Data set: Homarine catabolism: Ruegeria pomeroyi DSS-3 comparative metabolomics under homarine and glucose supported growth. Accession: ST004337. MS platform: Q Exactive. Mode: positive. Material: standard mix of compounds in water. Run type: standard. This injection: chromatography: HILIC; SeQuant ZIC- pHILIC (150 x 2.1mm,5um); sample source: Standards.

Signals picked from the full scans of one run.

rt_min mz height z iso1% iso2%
6.17 106.0528 4.7e4 - - -
6.18 371.3270 3.1e4 - - -
6.20 112.0621 7.2e4 - - -
6.20 141.0659 3.2e4 - - -
6.20 130.0613 2.5e4 - - -
6.20 311.2330 2.3e4 - - -
6.20 97.0653 2.2e4 - - -
6.20 132.0657 2.1e4 - - -
6.22 72.0815 1.5e5 - - -
6.22 70.0659 8.9e4 - - -
6.22 207.0615 8.7e4 - - -
6.22 127.0616 2.5e4 - - -
6.22 211.1693 2.4e4 - - -
6.22 143.1543 2.3e4 - - -
6.23 127.0729 7.2e4 - - -
6.23 96.0561 4.4e4 - - -
6.23 400.2443 4.3e4 - - -
6.23 316.2846 3.0e4 - - -
6.23 397.2699 2.9e4 - - -
6.23 306.1811 2.5e4 - - -
6.23 165.1386 2.3e4 - - -
6.25 240.1425 8.5e4 - - -
6.25 189.0734 4.2e4 - - -
6.25 162.1279 3.0e4 - - -
6.25 193.1338 2.9e4 - - -
6.25 165.1469 2.1e4 - - -
6.26 126.0664 7.5e4 - - -
6.26 159.0765 2.6e4 - - -
6.28 212.0743 3.2e4 - - -
6.28 72.0451 2.2e4 - - -
6.29 261.1210 1.6e5 - - -
6.29 256.2634 3.6e4 - - -
6.29 211.0576 3.4e4 - - -
6.29 248.0882 3.0e4 - - -
6.29 258.2791 2.4e4 - - -
6.29 304.2844 2.1e4 - - -
6.29 80.9485 2.1e4 - - -
6.31 173.0114 1.1e5 - - -
6.31 199.1807 2.1e4 - - -
6.32 316.1882 9.1e4 - - -
6.32 398.3740 7.3e4 - - -
6.32 610.1834 2.3e4 - - -
6.32 226.7941 2.3e4 - - -
6.34 149.0600 2.3e4 - - -
6.36 121.0722 9.6e4 - - -
6.36 91.0548 4.6e4 - - -
6.36 114.0553 3.3e4 - - -
6.36 192.1750 2.7e4 - - -
6.36 166.0646 2.2e4 - - -
6.36 127.0504 2.1e4 - - -
6.37 175.0084 3.5e4 - - -
6.37 371.3269 2.9e4 - - -
6.37 62.0375 2.6e4 - - -
6.37 317.1918 2.4e4 - - -
6.39 144.1019 8.8e4 - - -
6.39 107.0608 4.4e4 - - -
6.39 133.0636 2.9e4 - - -
6.39 286.2487 2.4e4 - - -
6.39 153.0909 2.2e4 - - -
6.39 100.0874 2.1e4 - - -
6.40 102.0666 1.5e5 - - -
6.40 171.1380 3.1e4 - - -
6.40 299.1103 2.2e4 - - -
6.42 217.3036 4.3e4 - - -
6.42 218.9784 3.8e4 - - -
6.42 288.2896 3.2e4 - - -
6.42 216.0667 3.1e4 - - -
6.43 84.0580 3.5e4 - - -
6.43 107.9672 3.3e4 - - -
6.43 250.1785 3.1e4 - - -
6.43 262.1242 3.1e4 - - -
6.43 90.0555 3.0e4 - - -
6.43 136.0870 2.8e4 - - -
6.43 405.1997 2.8e4 - - -
6.43 188.1283 2.2e4 - - -
6.45 60.0582 9.5e4 - - -
6.45 106.0503 8.9e4 - - -
6.45 159.0652 8.8e4 - - -
6.45 105.0451 7.3e4 - - -
6.45 149.0639 5.3e4 - - -
6.45 133.0635 2.6e4 - - -
6.47 229.1991 4.0e4 - - -
6.47 131.0340 3.7e4 - - -
6.47 95.0861 3.4e4 - - -
6.47 332.1624 2.6e4 - - -
6.47 302.1470 2.4e4 - - -
6.47 403.1122 2.2e4 - - -
6.48 158.0271 1.1e5 - - -
6.48 88.0399 1.0e5 - - -
6.48 192.0243 9.4e4 - - -
6.48 235.0807 5.9e4 - - -
6.48 162.9768 2.9e4 - - -
6.50 130.0500 6.5e4 - - -
6.50 167.0373 5.0e4 - - -
6.50 298.0969 4.4e4 - - -
6.50 277.0952 3.9e4 - - -
6.50 244.1908 2.9e4 - - -
6.50 330.2639 2.6e4 - - -
6.50 165.1387 2.5e4 - - -
6.50 139.0867 2.2e4 - - -
6.51 60.0582 1.1e5 - - -
6.51 388.2079 1.1e5 - - -
6.51 158.1541 2.7e4 - - -
6.51 316.0378 2.6e4 - - -
6.51 209.1537 2.4e4 - - -
6.51 394.3527 2.2e4 - - -
6.53 226.1803 5.2e4 - - -
6.53 126.0552 3.3e4 - - -
6.53 352.2594 2.8e4 - - -
6.53 610.1836 2.6e4 - - -
6.53 156.1384 2.5e4 - - -
6.54 139.0503 4.0e4 - - -
6.54 248.0881 3.0e4 - - -
6.54 420.3317 2.6e4 - - -
6.54 367.0940 2.5e4 - - -
6.54 242.1582 2.4e4 - - -
6.54 182.0123 2.3e4 - - -
6.54 131.1625 2.3e4 - - -
6.57 223.0965 6.1e4 - - -
6.57 365.1918 2.6e4 - - -
6.57 275.1752 2.2e4 - - -
6.59 290.0485 3.4e4 - - -
6.59 389.2113 2.3e4 - - -
6.61 165.1469 2.3e4 - - -
6.62 256.1656 4.7e4 - - -
6.62 445.1648 3.0e4 - - -
6.62 180.1019 2.3e4 - - -
6.64 106.0529 4.3e4 - - -
6.64 243.2067 3.4e4 - - -
6.64 400.8873 2.7e4 - - -
6.64 198.1279 2.7e4 - - -
6.65 101.0602 6.4e4 - - -
6.65 315.3007 5.7e4 - - -
6.65 321.1179 3.9e4 - - -
6.65 186.2216 2.2e4 - - -
6.67 193.0947 3.8e4 - - -
6.68 329.1207 2.5e5 - - -
6.70 338.1445 1.2e5 - - -
6.70 366.1759 8.3e4 - - -
6.70 89.1079 2.7e4 - - -
6.70 379.1710 2.5e4 - - -
6.70 205.0706 2.2e4 - - -
6.72 352.1966 8.4e4 - - -
6.72 117.0549 7.6e4 - - -
6.72 203.0914 4.4e4 - - -
6.72 139.0502 4.1e4 - - -
6.72 359.0737 2.4e4 - - -
6.73 324.1653 1.1e5 - - -
6.73 330.1241 4.2e4 - - -
6.73 307.1386 2.6e4 - - -
6.75 343.1000 1.2e5 1 17 -
6.75 168.9849 3.5e4 - - -
6.76 318.1548 5.1e4 - - -
6.80 62.9825 4.2e4 - - -
6.81 141.0509 3.1e4 - - -
6.81 128.9537 3.1e4 - - -
6.83 345.0947 3.0e4 - - -
6.84 222.9703 2.2e4 - - -
6.86 412.0760 2.8e4 - - -
6.88 129.1023 2.7e5 - - -
6.88 75.0559 2.5e5 - - -
6.88 206.1035 2.4e5 - - -
6.88 161.0921 2.4e5 - - -
6.88 129.0660 2.3e5 - - -
6.88 153.0770 2.3e5 - - -
6.88 168.0768 2.2e5 - - -
6.88 195.0877 2.1e5 - - -
6.88 100.0397 2.0e5 - - -
6.88 156.1132 2.0e5 - - -
6.88 85.0402 1.9e5 - - -
6.88 94.0656 1.9e5 - - -
6.88 159.0765 1.8e5 - - -
6.88 195.1235 1.8e5 - - -
6.88 191.0923 1.8e5 - - -
6.88 176.0928 1.7e5 - - -
6.88 141.1022 1.7e5 - - -
6.88 204.1241 1.5e5 - - -
6.88 130.0612 1.5e5 - - -
6.88 198.1236 1.5e5 - - -
6.88 69.0454 1.4e5 - - -
6.88 100.0873 1.4e5 - - -
6.88 96.0561 1.3e5 - - -
6.88 188.0925 1.3e5 - - -
6.88 171.0764 1.3e5 - - -
6.88 153.1021 1.2e5 - - -
6.88 182.1176 1.1e5 - - -
6.88 207.0877 1.1e5 - - -
6.88 234.1346 1.1e5 - - -
6.88 127.0615 1.0e5 - - -
6.88 117.1025 1.0e5 - - -
6.88 127.0503 9.8e4 - - -
6.88 246.1345 9.2e4 - - -
6.88 139.0502 8.7e4 - - -
6.88 157.0608 8.5e4 - - -
6.88 146.0812 8.5e4 - - -
6.88 103.0506 8.3e4 - - -
6.88 125.1075 7.8e4 - - -
6.88 107.0607 7.8e4 - - -
6.88 132.0768 7.7e4 - - -
6.88 173.0817 6.4e4 - - -
6.88 292.1397 6.4e4 - - -
6.88 133.0761 6.0e4 - - -
6.88 196.0820 5.9e4 - - -
6.88 244.1185 4.8e4 - - -
6.88 185.1284 4.6e4 - - -
6.88 138.0550 4.4e4 - - -
6.88 217.1076 4.2e4 - - -
6.88 194.1288 3.7e4 - - -
6.89 200.9883 6.3e4 - - -
6.89 242.0147 6.2e4 - - -
6.92 151.0726 2.3e4 - - -
6.94 395.9848 2.4e4 - - -
6.94 97.0653 2.2e4 - - -
6.94 193.1587 2.2e4 - - -
6.95 329.2798 4.0e4 - - -
6.95 383.3994 2.6e4 - - -
6.95 167.1067 2.5e4 - - -
6.95 142.1227 2.4e4 - - -
6.95 199.1695 2.1e4 - - -
6.95 188.1282 2.1e4 - - -
6.97 233.9598 6.7e4 - - -
6.97 429.0737 6.4e4 - - -
6.97 342.2024 3.5e4 - - -
6.97 410.2018 3.1e4 - - -
6.97 154.0444 2.2e4 - - -
6.98 397.2696 2.1e4 - - -
7.00 152.0474 6.0e4 - - -
7.00 263.0816 2.8e4 - - -
7.00 347.0284 2.3e4 - - -
7.01 428.9563 4.7e4 - - -
7.01 172.0968 3.7e4 - - -
7.01 147.0805 3.7e4 - - -
7.01 240.1706 2.1e4 - - -
7.03 121.0650 2.7e5 - - -
7.03 129.0660 2.6e5 - - -
7.03 109.0764 2.5e5 - - -
7.03 130.0863 2.4e5 - - -
7.03 152.0818 2.4e5 - - -
7.03 125.0823 2.4e5 - - -
7.03 84.0562 2.3e5 - - -
7.03 99.0921 2.2e5 - - -
7.03 111.0556 2.2e5 - - -
7.03 171.0764 2.1e5 - - -
7.03 129.1023 2.0e5 - - -
7.03 139.0866 2.0e5 - - -
7.03 150.1026 1.9e5 - - -
7.03 149.0821 1.8e5 - - -
7.03 122.0603 1.8e5 - - -
7.03 153.0771 1.7e5 - - -
7.03 146.0812 1.7e5 - - -
7.03 100.0397 1.6e5 - - -
7.03 176.1394 1.6e5 - - -
7.03 198.1236 1.5e5 - - -
7.03 85.0402 1.4e5 - - -
7.03 195.0877 1.2e5 - - -
7.03 103.0506 1.2e5 - - -
7.03 100.0874 1.1e5 - - -
7.03 69.0454 1.1e5 - - -
7.03 89.0351 1.1e5 - - -
7.03 195.1235 1.1e5 - - -
7.03 130.0611 1.1e5 - - -
7.03 132.0768 1.1e5 - - -
7.03 182.1176 1.0e5 - - -
7.03 117.1025 9.7e4 - - -
7.03 88.0511 9.3e4 - - -
7.03 116.0709 8.6e4 - - -
7.03 176.0925 8.1e4 - - -
7.03 96.0449 7.8e4 - - -
7.03 191.0924 7.7e4 - - -
7.03 160.0968 7.2e4 - - -
7.03 234.1344 7.2e4 - - -
7.03 153.1022 6.9e4 - - -
7.03 107.0607 6.7e4 - - -
7.03 96.0561 6.5e4 - - -
7.03 111.0668 6.4e4 - - -
7.03 211.1077 6.2e4 - - -
7.03 119.0823 6.1e4 - - -
7.03 105.0667 6.0e4 - - -
7.03 158.0812 6.0e4 - - -
7.03 133.0622 5.6e4 - - -
7.03 270.1477 4.2e4 - - -
7.03 174.1125 4.0e4 - - -
7.03 165.0674 4.0e4 - - -
7.03 213.1234 3.9e4 - - -
7.05 391.0005 1.6e5 1 14 -
7.05 290.1280 9.8e4 - - -
7.05 257.1515 2.8e4 - - -
7.05 494.0638 2.5e4 - - -
7.05 222.1125 2.4e4 - - -
7.06 217.9859 2.5e5 - - -
7.06 181.0529 4.7e4 - - -
7.06 369.0187 4.0e4 - - -
7.06 196.0040 2.9e4 - - -
7.08 412.9824 1.4e5 1 18 -
7.08 130.0500 1.3e5 - - -
7.08 259.0125 1.1e5 - - -
7.08 191.0485 3.7e4 - - -
7.08 406.9742 3.4e4 - - -
7.08 109.1016 3.1e4 - - -
7.08 60.0674 2.6e4 - - -
7.08 124.0415 2.5e4 - - -
7.08 65.0267 2.1e4 - - -
7.09 90.0555 4.0e4 - - -
7.09 150.0267 2.8e4 - - -
7.09 602.0876 2.5e4 - - -
7.11 228.0688 3.6e4 - - -
7.11 84.0814 3.5e4 - - -
7.11 167.1543 3.1e4 - - -
7.11 371.3267 2.8e4 - - -
7.11 128.1071 2.3e4 - - -
7.12 97.9918 3.9e4 - - -
7.12 166.0499 3.9e4 - - -
7.14 325.1138 1.2e5 - - -
7.14 284.1968 8.4e4 - - -
7.14 190.0500 6.7e4 - - -
7.14 61.0485 4.0e4 - - -
7.14 211.1693 3.5e4 - - -
7.18 401.0423 1.3e5 - - -
7.18 98.0969 4.0e4 - - -
7.20 289.1229 4.0e4 - - -
7.21 245.1165 8.7e4 - - -
7.21 129.0794 6.2e4 - - -
7.21 339.1636 6.1e4 - - -
7.23 68.0251 7.5e4 - - -
7.23 127.4447 6.7e4 - - -
7.24 201.0904 1.2e5 - - -
7.24 288.1304 8.7e4 - - -
7.24 105.0451 6.9e4 - - -
7.24 145.9855 6.0e4 - - -
7.26 127.0990 1.3e5 - - -
7.26 315.1946 6.6e4 - - -
7.26 110.0465 6.2e4 - - -
7.28 243.1205 9.6e4 - - -
7.28 584.0984 7.8e4 - - -
7.28 126.9391 6.8e4 - - -
7.28 357.0702 4.8e4 - - -
7.29 208.0417 1.7e5 - - -
7.29 126.7013 1.4e5 - - -
7.29 320.1501 1.1e5 - - -
7.29 600.1903 9.3e4 - - -
7.29 373.1639 7.8e4 - - -
7.29 123.9479 5.5e4 - - -
7.30 365.2046 2.0e5 - - -
7.30 225.2074 1.5e5 - - -
7.30 127.4459 1.3e5 - - -
7.30 73.0403 1.1e5 - - -
7.30 496.1461 7.3e4 - - -
7.30 126.7038 6.5e4 - - -
7.32 572.1587 2.3e5 - - -
7.33 185.0629 1.5e5 - - -
7.33 209.0772 1.0e5 - - -
7.33 226.7876 7.8e4 - - -
7.35 396.3945 5.7e4 - - -
7.37 99.0558 2.7e5 - - -
7.37 97.0765 2.6e5 - - -
7.37 140.0818 2.2e5 - - -
7.37 102.0666 2.0e5 - - -
7.37 126.0665 1.4e5 - - -
7.37 85.0766 1.3e5 - - -
7.37 129.0662 9.9e4 - - -
7.38 166.0644 7.6e4 - - -
7.38 375.0807 7.4e4 - - -
7.38 420.2718 7.3e4 - - -
7.38 87.0923 4.9e4 - - -
7.40 417.1333 2.3e5 - - -
7.40 247.0723 1.8e5 - - -
7.40 207.0493 1.7e5 - - -
7.40 274.2743 4.8e4 - - -
7.41 313.0893 1.8e5 - - -
7.41 151.0581 9.4e4 - - -
7.41 391.0973 8.1e4 - - -
7.43 308.1338 2.4e5 - - -
7.43 235.0805 8.5e4 - - -
7.45 87.0269 9.9e4 - - -
7.45 105.0446 7.2e4 - - -
7.45 111.0556 6.5e4 - - -
7.46 212.1436 5.3e4 - - -
7.48 102.0554 2.7e5 - - -
7.48 205.1205 1.4e5 - - -
7.48 61.0114 1.0e5 - - -
7.48 175.1232 8.3e4 - - -
7.48 396.3946 6.4e4 - - -
7.48 93.0219 5.4e4 - - -
7.49 343.2952 8.9e4 - - -
7.51 173.1285 1.7e5 - - -
7.51 122.0716 1.2e5 - - -
7.51 113.0712 7.3e4 - - -
7.51 112.0509 7.2e4 - - -
7.52 194.0222 2.3e5 - - -
7.52 223.0965 7.2e4 - - -
7.52 75.1004 7.1e4 - - -
7.54 192.0243 1.9e5 - - -
7.56 250.0510 2.4e5 - - -
7.56 130.0864 9.3e4 - - -
7.57 115.9479 1.5e5 - - -
7.57 261.1209 1.2e5 - - -
7.59 176.0658 1.3e5 - - -
7.59 125.1075 7.7e4 - - -
7.60 179.6287 1.4e5 - - -
7.60 104.9685 1.3e5 - - -
